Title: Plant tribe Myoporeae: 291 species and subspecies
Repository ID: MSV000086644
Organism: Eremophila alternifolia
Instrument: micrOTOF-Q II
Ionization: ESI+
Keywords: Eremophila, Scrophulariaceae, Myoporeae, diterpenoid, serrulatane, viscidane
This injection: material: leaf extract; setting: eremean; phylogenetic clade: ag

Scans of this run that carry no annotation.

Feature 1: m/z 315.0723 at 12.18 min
strong (>30%): 149.024 153.018 199.075 227.070 255.065
medium (5-30%): 154.022 200.078 228.074 256.068 273.076

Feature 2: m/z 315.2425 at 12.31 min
strong (>30%): 149.024 153.018 199.075 227.070 255.065
medium (5-30%): 81.071 91.055 93.067 95.085 109.099 121.102 154.022 200.078 228.069 256.070 273.079
weak (<5%): 133.094 229.071

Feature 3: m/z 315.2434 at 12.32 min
strong (>30%): 149.025 153.021 199.078 227.071 255.066
medium (5-30%): 67.055 69.070 81.070 91.055 93.070 95.087 96.088 107.082 109.100 121.104 135.116 154.020 200.078 228.073 256.073 261.218 273.075

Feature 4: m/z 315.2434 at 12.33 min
strong (>30%): 149.024 153.019 199.075 227.071 255.065
medium (5-30%): 67.054 79.054 81.069 83.085 91.054 93.070 95.085 97.100 107.083 109.100 121.102 123.118 135.117 150.025 200.076 228.071 273.070

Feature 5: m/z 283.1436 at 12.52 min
strong (>30%): 270.052
medium (5-30%): 101.024 185.081 242.058 269.046 271.056
weak (<5%): 85.065

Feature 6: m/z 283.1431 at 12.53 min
strong (>30%): 185.081 270.052
medium (5-30%): 85.066 101.023 242.055 269.045

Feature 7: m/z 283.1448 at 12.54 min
strong (>30%): 185.081 270.051
medium (5-30%): 85.063 101.024 242.058 269.045
weak (<5%): 186.084 271.053

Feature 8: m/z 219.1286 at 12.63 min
strong (>30%): 119.051 147.044
medium (5-30%): 79.049 81.069 91.051 93.068 95.084 105.068 107.089 109.101 123.122 159.110 163.151

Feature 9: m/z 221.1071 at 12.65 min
strong (>30%): 119.050 147.045
medium (5-30%): 81.071 91.053 148.047 165.054
weak (<5%): 105.068

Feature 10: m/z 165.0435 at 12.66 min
strong (>30%): 91.054 119.050
medium (5-30%): 65.038 92.056 147.046
weak (<5%): 95.048

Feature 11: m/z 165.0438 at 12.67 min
strong (>30%): 91.054 119.048
medium (5-30%): 65.038 77.038 92.057 147.044
weak (<5%): 95.049 120.055 148.043

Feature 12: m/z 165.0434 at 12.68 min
strong (>30%): 91.054 119.049
medium (5-30%): 65.037 92.059 95.050 120.050 147.045
weak (<5%): 77.037

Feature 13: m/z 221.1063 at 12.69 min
strong (>30%): 119.050 147.044
medium (5-30%): 91.053 148.047
weak (<5%): 165.055

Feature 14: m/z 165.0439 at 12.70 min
strong (>30%): 91.054 119.050
medium (5-30%): 65.039 92.057 95.046 120.056 147.046

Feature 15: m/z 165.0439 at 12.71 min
strong (>30%): 91.054 119.050
medium (5-30%): 65.039 77.037 92.057 120.049 147.044
weak (<5%): 75.021 148.048

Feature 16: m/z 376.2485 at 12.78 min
strong (>30%): 209.125 292.203 293.182 294.189 302.186 343.255 358.245

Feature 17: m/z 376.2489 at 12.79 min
strong (>30%): 209.128 292.201 293.188 302.183
medium (5-30%): 163.119 210.131 218.126 275.193 276.197 294.180 303.187 358.259

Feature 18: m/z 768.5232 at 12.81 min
strong (>30%): 376.255 393.287
medium (5-30%): 376.349 377.266 394.286

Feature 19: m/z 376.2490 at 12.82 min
strong (>30%): 209.131 292.201 293.187 302.186
medium (5-30%): 210.128 218.130 219.111 275.173 294.194 303.194 358.252 359.234
weak (<5%): 192.114

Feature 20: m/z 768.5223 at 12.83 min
strong (>30%): 376.260 393.287 394.285
medium (5-30%): 377.261

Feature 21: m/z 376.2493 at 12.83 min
strong (>30%): 209.129 292.202 293.187 302.186 303.189
medium (5-30%): 208.141 210.127 218.131 219.112 274.205 275.177 294.187 358.249 359.262

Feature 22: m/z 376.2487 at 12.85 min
strong (>30%): 209.128 292.202 293.186 302.185
medium (5-30%): 126.054 208.148 210.125 218.129 219.114 275.180 294.187 303.191 358.248 359.240

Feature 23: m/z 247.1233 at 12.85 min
strong (>30%): 95.013 109.102 229.124
medium (5-30%): 59.049 91.053 95.084 105.068 107.082 109.062 119.085 131.085 133.104 143.085 145.100 146.077 151.109 159.085 161.097 175.117 183.114 201.125 230.121

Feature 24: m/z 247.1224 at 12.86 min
strong (>30%): 95.013 109.101 229.123
medium (5-30%): 81.032 81.067 93.068 105.069 107.086 119.086 131.084 133.104 143.084 145.062 145.105 147.043 151.114 159.083 161.096 173.132 189.091 201.125 230.127

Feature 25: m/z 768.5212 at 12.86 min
strong (>30%): 376.258 393.286
medium (5-30%): 377.259 377.310 394.283

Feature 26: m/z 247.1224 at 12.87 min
strong (>30%): 95.012 109.101 229.121
medium (5-30%): 81.070 91.055 93.070 105.070 107.084 109.064 119.085 131.086 133.103 143.085 145.066 145.102 151.110 159.081 161.095 173.132 189.092 201.127 230.125

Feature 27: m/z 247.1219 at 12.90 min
strong (>30%): 95.013 109.101 229.122
medium (5-30%): 81.034 81.069 91.055 93.071 105.069 107.085 109.064 131.085 133.102 143.085 145.101 151.112 158.107 159.080 161.095 173.133 189.091 201.127 230.124

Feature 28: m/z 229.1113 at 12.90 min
strong (>30%): 95.012
medium (5-30%): 81.108 91.052 93.088 105.073 119.086 129.073 130.075 131.087 143.084 144.055 144.090 145.097 155.090 158.111 159.078 171.076 171.117 175.077 185.098 186.146 201.123

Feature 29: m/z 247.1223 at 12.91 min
strong (>30%): 95.013 109.101 229.122
medium (5-30%): 81.033 81.069 91.054 93.069 105.070 107.086 109.064 119.085 131.085 133.100 143.085 145.100 151.111 159.080 161.096 173.132 186.103 201.127 230.125

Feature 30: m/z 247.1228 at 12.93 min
strong (>30%): 95.012 109.101 229.122
medium (5-30%): 81.033 81.069 91.055 93.069 105.070 107.085 109.065 119.085 131.085 133.101 143.085 145.100 151.113 159.080 161.095 173.132 186.103 201.126 230.125
